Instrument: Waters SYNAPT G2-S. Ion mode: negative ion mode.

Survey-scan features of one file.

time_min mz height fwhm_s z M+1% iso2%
5.50 155.108 4.4e4 6 1 8 -
5.50 199.097 2.1e4 6 1 10 -
5.50 291.001 1.0e4 21 1 12 12
5.50 335.023 9.1e3 24 1 16 4
5.52 255.066 6.4e4 5 1 8 2
5.52 371.081 1.1e4 6 1 17 -
5.58 363.019 1.7e4 24 1 17 8
5.58 243.124 6.3e3 5 1 11 -
5.61 385.188 2.6e4 4 1 16 4
5.61 242.140 7.9e3 5 1 16 -
5.63 375.167 1.0e5 4 1 15 3
5.66 443.099 9.7e3 6 1 23 -
5.71 449.110 1.4e4 5 1 22 5
5.71 155.108 1.3e4 5 - - -
5.71 199.097 7.7e3 5 1 12 -
5.72 762.859 1.1e4 5 1 42 -
5.72 805.886 6.3e3 3 2 89 -
5.74 198.114 2.9e4 5 1 11 -
5.78 985.473 2.0e4 3 2 102 -
5.78 1034.958 7.3e3 3 2 70 -
5.84 419.230 2.7e4 6 - - -
5.86 201.114 7.3e5 5 1 8 1
5.86 333.008 9.5e4 11 1 13 5
5.86 139.113 4.7e4 5 1 8 -
5.86 223.095 1.5e4 5 1 11 -
5.86 783.827 1.3e4 4 2 86 -
5.86 198.114 8.4e3 5 - - -
5.89 256.156 3.4e4 4 1 14 -
5.89 703.370 1.1e4 6 1 41 10
5.91 349.003 1.3e4 10 1 16 7
5.96 433.115 4.8e5 3 1 17 3
5.96 257.082 4.0e4 4 1 14 -
5.96 531.083 2.0e4 3 1 23 -
5.96 487.090 1.9e4 3 1 24 -
5.96 175.025 9.7e3 4 - - -
5.96 455.097 6.9e3 3 - - -
5.99 337.040 1.8e5 10 1 12 4
5.99 431.193 6.9e3 4 1 21 -
6.01 387.203 4.5e4 4 1 17 -
6.01 197.155 7.0e3 5 1 14 -
6.01 413.219 6.3e3 3 - - -
6.04 360.149 2.5e4 11 1 16 3
6.07 389.219 6.6e4 5 1 17 -
6.07 373.187 2.1e4 4 - - -
6.07 385.188 8.8e3 5 - - -
6.14 563.273 6.8e3 4 - - -
6.18 387.203 1.6e4 4 - - -
6.23 401.219 2.7e4 5 - - -
6.23 337.039 2.0e4 7 1 13 -
6.26 360.149 1.6e4 5 1 17 -
6.26 419.229 6.9e3 6 1 24 -
6.27 415.198 3.4e4 3 1 17 -
6.27 286.166 3.3e4 4 - - -
6.27 408.167 3.1e4 6 - - -
6.29 565.288 1.1e4 3 - - -
6.31 303.145 2.6e5 4 1 11 -
6.31 355.140 1.4e5 3 - - -
6.32 321.044 6.6e5 11 1 12 4
6.32 212.129 1.1e4 4 - - -
6.32 203.129 8.0e3 3 - - -
6.38 373.151 6.7e4 3 1 15 -
6.38 331.140 1.8e4 4 1 16 -
6.38 215.129 1.1e4 4 - - -
6.39 302.107 3.9e4 5 1 12 5
6.39 229.018 1.2e4 10 1 9 6
6.39 377.071 7.0e3 13 1 26 6
6.41 415.198 4.0e5 4 1 16 3
6.44 269.046 3.2e5 5 1 11 1
6.44 198.113 3.2e4 4 - - -
6.44 351.055 2.3e4 10 1 15 4
6.44 305.161 9.4e3 5 - - -
6.46 401.218 2.4e4 5 1 20 -
6.46 290.143 1.2e4 5 - - -
6.46 267.030 1.2e4 3 1 24 -
6.46 459.094 7.0e3 7 1 31 -
6.46 881.994 6.4e3 3 - - -
6.47 349.003 1.6e5 13 1 12 4
6.49 415.234 3.3e4 3 1 19 -
6.51 361.203 1.4e4 3 - - -
6.51 345.150 8.7e3 5 1 17 -
6.51 215.129 6.4e3 4 - - -
6.52 487.089 1.0e4 3 - - -
6.52 419.229 7.5e3 5 1 21 6
6.52 253.145 6.6e3 4 - - -
6.54 329.161 6.2e4 4 1 14 -
6.54 569.335 5.9e4 3 1 29 -
6.54 256.156 1.5e4 4 1 11 -
6.56 401.183 1.0e4 4 1 19 -
6.56 376.144 8.0e3 4 1 17 -
6.58 200.129 6.8e4 3 - - -
6.58 305.161 1.8e4 7 1 16 -
6.59 387.203 1.2e5 4 1 15 2
6.59 383.171 2.3e4 5 1 18 -
6.59 225.149 2.2e4 4 1 13 -
6.59 317.161 1.9e4 4 - - -
6.59 212.129 8.4e3 5 - - -
6.59 413.218 7.7e3 5 1 21 -
6.62 227.129 2.4e4 5 1 13 -
6.62 183.139 1.6e4 4 - - -
6.64 405.189 8.6e3 5 - - -
